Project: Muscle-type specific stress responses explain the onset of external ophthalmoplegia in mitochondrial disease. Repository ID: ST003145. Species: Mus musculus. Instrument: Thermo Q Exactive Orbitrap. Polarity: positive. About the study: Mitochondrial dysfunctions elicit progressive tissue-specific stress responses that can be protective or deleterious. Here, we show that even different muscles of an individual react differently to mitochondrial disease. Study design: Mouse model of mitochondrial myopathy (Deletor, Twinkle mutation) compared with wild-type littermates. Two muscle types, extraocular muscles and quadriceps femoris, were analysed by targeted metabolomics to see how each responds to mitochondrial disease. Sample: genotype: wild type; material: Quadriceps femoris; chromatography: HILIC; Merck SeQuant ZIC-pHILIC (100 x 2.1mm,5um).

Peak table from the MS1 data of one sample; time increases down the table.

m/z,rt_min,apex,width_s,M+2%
241.105,2.27,3.0e5,15,-
339.142,2.27,2.8e5,17,-
180.138,2.29,7.2e5,14,-
260.259,2.29,5.7e5,12,-
319.259,2.29,5.2e5,13,-
276.254,2.29,4.4e5,14,-
322.186,2.29,4.2e5,16,-
327.142,2.29,4.2e5,9,-
287.149,2.29,3.7e5,17,-
210.185,2.29,3.6e5,22,-
236.128,2.29,3.6e5,15,-
149.117,2.29,3.5e5,7,-
345.091,2.29,3.3e5,6,-
362.254,2.29,3.1e5,10,-
190.123,2.29,3.0e5,9,-
188.092,2.29,3.0e5,6,-
252.144,2.29,3.0e5,9,-
144.138,2.29,2.8e5,16,-
82.053,2.31,2.1e6,55,-
179.107,2.31,2.1e6,10,-
171.149,2.31,2.1e6,13,-
268.176,2.31,1.6e6,9,-
327.202,2.31,1.5e6,10,-
210.170,2.31,1.4e6,9,-
230.175,2.31,1.4e6,9,-
230.248,2.31,1.3e6,14,-
208.134,2.31,1.2e6,12,-
223.154,2.31,9.8e5,9,-
164.107,2.31,9.2e5,15,-
190.090,2.31,9.0e5,8,-
239.089,2.31,7.0e5,15,-
150.091,2.31,6.4e5,13,-
210.149,2.31,4.9e5,16,-
228.160,2.31,4.8e5,21,-
117.091,2.31,4.7e5,16,-
273.132,2.31,4.7e5,14,-
109.101,2.31,4.2e5,14,-
181.086,2.31,4.2e5,9,-
214.144,2.31,3.3e5,19,-
73.065,2.31,3.2e5,10,-
257.100,2.31,3.0e5,5,-
324.165,2.31,2.9e5,7,-
133.101,2.31,2.8e5,16,-
237.133,2.31,2.7e5,7,-
265.154,2.31,2.5e5,7,-
259.116,2.31,2.5e5,6,-
256.202,2.31,2.3e5,8,-
215.125,2.33,2.5e6,8,-
69.045,2.33,2.0e6,8,-
220.110,2.33,1.4e6,9,-
212.165,2.33,1.3e6,9,-
196.097,2.33,1.1e6,15,-
292.212,2.33,7.9e5,12,-
146.118,2.33,7.5e5,14,-
173.117,2.33,6.4e5,9,-
224.149,2.33,6.3e5,10,-
276.171,2.33,6.2e5,12,-
349.185,2.33,5.2e5,17,-
213.148,2.33,3.8e5,5,-
245.137,2.33,3.8e5,10,-
214.217,2.33,3.7e5,7,-
171.138,2.33,3.7e5,8,-
85.065,2.33,3.3e5,20,-
175.097,2.33,3.2e5,9,-
218.175,2.33,3.1e5,9,-
151.112,2.33,3.0e5,9,-
178.123,2.33,2.9e5,20,-
155.107,2.35,8.6e5,14,-
184.133,2.35,8.2e5,20,-
182.154,2.35,7.6e5,12,-
302.305,2.35,7.4e5,19,-
232.227,2.35,6.3e5,12,-
164.074,2.35,5.1e5,7,-
275.187,2.35,4.8e5,12,-
207.123,2.35,4.5e5,9,-
350.181,2.35,4.4e5,7,-
122.097,2.35,4.3e5,9,-
176.107,2.35,4.2e5,6,-
294.192,2.35,4.1e5,9,-
217.081,2.35,3.8e5,6,-
168.115,2.35,2.9e5,7,-
305.157,2.37,2.6e6,7,-
260.222,2.37,2.0e6,22,-
135.102,2.37,1.9e6,7,-
446.260,2.37,1.7e6,9,-
165.112,2.37,1.7e6,8,-
158.118,2.37,1.5e6,10,-
182.081,2.37,1.3e6,9,-
153.102,2.37,1.2e6,8,-
343.296,2.37,1.1e6,10,-
190.144,2.37,1.0e6,9,-
231.171,2.37,8.1e5,8,-
140.107,2.37,7.2e5,10,-
196.133,2.37,6.1e5,12,-
191.085,2.37,5.8e5,6,-
248.222,2.37,5.7e5,13,-
182.139,2.37,5.1e5,7,-
58.065,2.37,4.9e5,10,-
328.223,2.37,4.8e5,8,-
162.091,2.37,3.8e5,9,-
192.102,2.37,3.3e5,13,-
206.118,2.37,3.3e5,20,-
327.228,2.37,2.2e5,8,-
111.117,2.39,1.3e6,6,-
343.130,2.39,8.0e5,8,-
160.097,2.39,7.4e5,8,-
321.148,2.39,7.2e5,7,-
453.344,2.39,6.6e5,9,-
308.171,2.39,4.5e5,7,-
213.149,2.39,4.1e5,5,-
359.169,2.39,4.0e5,6,-
260.149,2.39,3.9e5,9,-
221.672,2.39,3.8e5,14,-
384.275,2.39,3.4e5,6,-
179.070,2.39,3.3e5,7,-
173.137,2.39,3.2e5,9,-
333.154,2.39,2.9e5,6,-
152.107,2.41,2.2e6,9,-
176.092,2.41,1.9e6,7,-
209.139,2.41,1.7e6,14,-
179.128,2.41,9.6e5,5,-
182.118,2.41,9.6e5,12,-
130.123,2.41,6.0e5,8,-
306.264,2.41,5.9e5,15,-
137.096,2.41,4.7e5,15,-
168.138,2.41,4.6e5,20,-
313.126,2.41,4.3e5,7,-
219.063,2.41,3.9e5,5,-
185.129,2.41,3.5e5,9,-
355.136,2.41,3.5e5,9,-
129.127,2.41,3.3e5,5,-
60.045,2.41,3.2e5,54,-
155.082,2.41,3.2e5,10,-
157.122,2.41,2.9e5,8,-
198.074,2.41,2.8e5,6,-
205.107,2.41,2.2e5,7,-
167.107,2.43,1.3e6,24,-
180.102,2.43,1.1e6,19,-
238.144,2.43,1.1e6,6,-
204.196,2.43,1.1e6,6,-
156.102,2.43,1.1e6,10,-
198.149,2.43,8.2e5,16,-
194.118,2.43,7.8e5,14,-
278.233,2.43,7.5e5,8,-
186.185,2.43,7.5e5,8,-
284.207,2.43,6.8e5,6,-
223.094,2.43,6.6e5,8,-
165.091,2.43,5.2e5,8,-
312.201,2.43,4.8e5,5,-
177.102,2.43,4.2e5,5,-
329.158,2.43,4.0e5,5,-
361.197,2.43,3.8e5,9,-
159.102,2.43,3.8e5,9,-
199.108,2.43,3.8e5,6,-
296.170,2.43,3.6e5,5,-
137.133,2.43,3.6e5,8,-
178.086,2.43,3.4e5,14,-
228.123,2.43,2.9e5,10,-
227.089,2.43,2.8e5,6,-
214.108,2.43,2.8e5,6,-
95.086,2.43,2.7e5,13,-
134.097,2.43,2.5e5,9,-
168.066,2.43,2.3e5,7,-
126.091,2.43,2.0e5,9,-
270.155,2.45,2.6e6,6,-
187.097,2.45,2.1e6,5,-
402.213,2.45,2.0e6,5,-
169.086,2.45,1.8e6,5,-
253.128,2.45,1.7e6,6,-
215.139,2.45,1.6e6,6,-
133.086,2.45,1.6e6,7,-
89.060,2.45,1.6e6,11,-
352.232,2.45,1.5e6,6,-
210.110,2.45,1.5e6,6,-
332.243,2.45,1.5e6,6,-
166.086,2.45,1.4e6,8,-
144.066,2.45,1.4e6,8,-
288.217,2.45,1.3e6,5,-
297.155,2.45,1.3e6,5,-
177.112,2.45,1.3e6,6,-
275.111,2.45,1.3e6,6,-
141.091,2.45,1.2e6,10,-
225.110,2.45,1.2e6,7,-
319.137,2.45,1.2e6,5,-
116.071,2.45,1.2e6,7,-
174.113,2.45,1.1e6,21,-
216.160,2.45,1.1e6,27,-
203.139,2.45,1.1e6,5,-
182.048,2.45,1.1e6,5,-
160.133,2.45,1.0e6,12,-
139.087,2.45,1.0e6,6,-
330.250,2.45,8.9e5,5,-
144.102,2.45,8.7e5,12,-
142.086,2.45,8.1e5,8,-
186.149,2.45,8.1e5,21,-
209.079,2.45,7.9e5,6,-
88.076,2.45,7.7e5,9,-
291.145,2.45,7.1e5,5,-
240.180,2.45,6.7e5,5,-
279.138,2.45,6.6e5,6,-
548.202,2.45,6.6e5,6,-
143.107,2.45,6.4e5,7,-
186.113,2.45,6.3e5,10,-
208.064,2.45,6.3e5,5,-
127.076,2.45,5.7e5,6,-
143.070,2.45,5.7e5,6,-
236.033,2.45,5.6e5,5,-
286.201,2.45,5.1e5,6,-
194.081,2.45,4.7e5,6,-
169.097,2.45,4.6e5,7,-
299.110,2.45,4.5e5,5,-
211.096,2.45,4.4e5,24,-
206.175,2.45,4.4e5,14,-
59.049,2.45,4.3e5,23,-
243.121,2.45,4.1e5,6,-
200.128,2.45,3.9e5,21,-
208.097,2.45,3.9e5,13,-
148.076,2.45,3.8e5,9,-
246.134,2.45,3.7e5,27,-
238.165,2.45,3.6e5,6,-
275.197,2.45,3.4e5,5,-
136.076,2.45,3.4e5,10,-
198.113,2.45,3.4e5,14,-
154.123,2.45,3.3e5,10,-
283.166,2.45,3.3e5,5,-
123.081,2.45,3.3e5,12,-
285.094,2.45,3.2e5,5,-
220.154,2.45,3.2e5,9,-
183.113,2.45,3.1e5,9,-
193.156,2.45,3.0e5,7,-
416.213,2.45,3.0e5,5,-
280.140,2.45,2.9e5,5,-
141.066,2.45,2.9e5,8,-
81.070,2.45,2.8e5,13,-
251.137,2.45,2.7e5,8,-
231.134,2.45,2.5e5,6,-
294.155,2.45,2.5e5,7,-
164.071,2.45,2.5e5,15,-
157.084,2.47,2.0e6,7,-
190.107,2.47,1.6e6,19,-
304.212,2.47,1.0e6,6,-
401.114,2.47,9.0e5,6,-
301.119,2.47,9.0e5,5,-
378.071,2.47,7.6e5,6,-
152.071,2.47,7.1e5,7,-
288.134,2.47,7.0e5,5,-
168.102,2.47,6.9e5,12,-
214.051,2.47,6.7e5,5,-
185.092,2.47,5.9e5,9,-
149.074,2.47,5.2e5,5,-
269.161,2.47,5.1e5,7,-
152.128,2.47,4.9e5,8,-
155.070,2.47,4.8e5,7,-
172.097,2.47,4.4e5,15,-
158.081,2.47,3.3e5,8,-
234.147,2.47,3.2e5,5,-
423.096,2.47,3.1e5,5,-
255.132,2.47,2.9e5,6,-
257.186,2.47,2.1e5,5,-
234.077,2.49,1.4e6,25,-
226.129,2.49,5.7e5,6,-
176.038,2.49,2.6e5,11,-
361.045,2.49,2.5e5,6,-
249.158,2.49,1.8e5,6,-
74.096,2.51,2.7e6,27,-
209.102,2.51,1.2e6,7,-
231.084,2.51,8.8e5,7,-
189.124,2.51,3.9e5,7,-
140.071,2.51,1.8e5,5,-
283.140,2.52,1.0e6,9,-
201.110,2.52,9.1e5,14,-
372.186,2.52,2.8e5,7,-
340.348,2.52,1.7e5,11,-
222.095,2.52,1.4e5,20,-
383.400,2.52,1.4e5,16,-
148.043,2.54,4.9e5,9,-
124.087,2.54,1.4e5,22,-
166.053,2.58,2.3e5,9,-
164.930,2.58,1.9e5,22,-
104.071,2.60,2.3e6,15,-
74.060,2.60,1.9e6,15,-
246.206,2.60,1.7e6,22,-
69.070,2.60,1.5e6,13,-
100.076,2.60,1.5e6,27,-
124.076,2.60,1.5e6,15,-
59.061,2.60,1.3e6,26,-
132.102,2.60,1.1e6,26,-
72.081,2.60,6.0e5,33,-
139.123,2.60,5.4e5,54,-
104.008,2.60,3.5e5,25,-
136.076,2.60,3.2e5,22,-
70.065,2.60,3.2e5,36,-
119.090,2.60,3.0e5,29,-
84.081,2.60,2.9e5,12,-
132.077,2.60,2.7e5,25,-
111.092,2.60,2.5e5,36,-
137.071,2.60,2.5e5,12,-
196.064,2.60,1.9e5,12,-
136.062,2.60,1.6e5,23,-
170.950,2.60,1.6e5,53,-
111.055,2.60,1.5e5,16,-
142.948,2.60,1.5e5,26,-
140.071,2.60,1.4e5,21,-
526.883,2.62,6.6e5,70,-
245.100,2.62,5.1e5,16,-
322.142,2.62,2.9e5,16,-
82.065,2.62,2.5e5,19,-
110.097,2.62,2.2e5,13,-
99.092,2.62,1.6e5,29,-
150.055,2.62,1.4e5,14,-
295.140,2.64,2.2e5,12,-
146.980,2.64,1.3e5,28,-
298.097,2.66,1.2e6,18,-
144.982,2.66,3.1e5,33,-
146.027,2.66,1.5e5,9,-
244.155,2.68,5.6e5,15,-
130.958,2.68,5.3e5,64,-
198.061,2.68,1.5e5,11,-
131.118,2.68,1.4e5,33,-
199.056,2.70,1.4e6,16,-
254.115,2.70,2.0e5,16,-
198.043,2.70,1.7e5,9,-
188.027,2.70,1.4e5,28,-
209.973,2.70,1.4e5,48,-
244.035,2.72,2.7e5,15,-
570.846,2.72,2.0e5,22,-
239.079,2.72,1.7e5,15,-
299.100,2.72,1.4e5,14,-
464.883,2.74,6.7e5,74,-
486.865,2.74,4.5e5,73,-
131.070,2.74,4.4e5,18,-
133.076,2.74,3.0e5,16,-
210.197,2.74,1.9e5,34,-
132.066,2.74,1.8e5,30,-
266.173,2.74,1.6e5,23,-
128.949,2.76,6.1e5,52,-
358.918,2.76,5.7e5,70,-
128.959,2.76,5.2e5,49,-
442.901,2.76,3.2e5,35,-
198.062,2.76,2.0e5,11,-
255.145,2.76,1.6e5,14,-
128.914,2.76,1.5e5,25,-
123.055,2.78,2.5e6,4,-
242.100,2.80,2.5e6,8,-
212.936,2.80,2.3e6,59,-
252.928,2.80,2.3e6,67,-
243.183,2.80,1.8e6,5,-
223.056,2.80,1.3e6,19,-
300.199,2.80,1.2e6,5,-
203.008,2.80,1.1e6,13,-
402.882,2.80,9.9e5,74,-
380.875,2.80,9.6e5,66,-
194.085,2.80,9.5e5,34,-
207.134,2.80,9.1e5,8,-
208.939,2.80,8.7e5,38,-
171.063,2.80,7.4e5,20,-
202.107,2.80,6.2e5,12,-
203.223,2.80,5.0e5,34,-
424.864,2.80,4.3e5,71,-
258.170,2.80,3.7e5,9,-
264.082,2.80,3.6e5,12,-
249.144,2.80,3.4e5,16,-
358.893,2.80,3.0e5,71,-
200.057,2.80,2.7e5,15,-
193.109,2.80,2.7e5,8,-
182.165,2.80,2.5e5,33,-
215.077,2.80,2.5e5,20,-
199.037,2.80,2.3e5,14,-
184.181,2.80,2.2e5,27,-
166.108,2.80,2.1e5,16,-
255.065,2.80,2.0e5,16,-
256.850,2.80,1.9e5,21,-
209.154,2.80,1.8e5,27,-
252.025,2.80,1.6e5,23,-
186.912,2.80,1.4e5,23,-
161.092,2.80,1.3e5,13,-
139.050,2.82,3.7e5,9,-
184.097,2.82,2.8e5,9,-
276.180,2.82,2.3e5,13,-
121.040,2.82,2.2e5,12,-
143.082,2.82,2.1e5,27,-
58.065,2.82,1.5e5,5,-
104.071,2.84,2.6e6,13,-
82.053,2.84,2.2e6,13,-
105.042,2.84,1.3e6,74,-
110.060,2.84,1.2e6,16,-
102.091,2.84,9.6e5,22,-
90.055,2.84,6.2e5,61,-
113.107,2.84,5.6e5,34,-
147.998,2.84,5.4e5,84,-
104.008,2.84,4.4e5,50,-
86.060,2.84,3.6e5,27,-
115.123,2.84,3.5e5,28,-
112.087,2.84,2.5e5,41,-
89.071,2.84,2.5e5,9,-
117.102,2.84,1.7e5,12,-
123.079,2.84,1.6e5,12,-
101.071,2.84,1.3e5,32,-
167.154,2.86,1.4e5,43,-
380.900,2.88,1.3e6,75,-
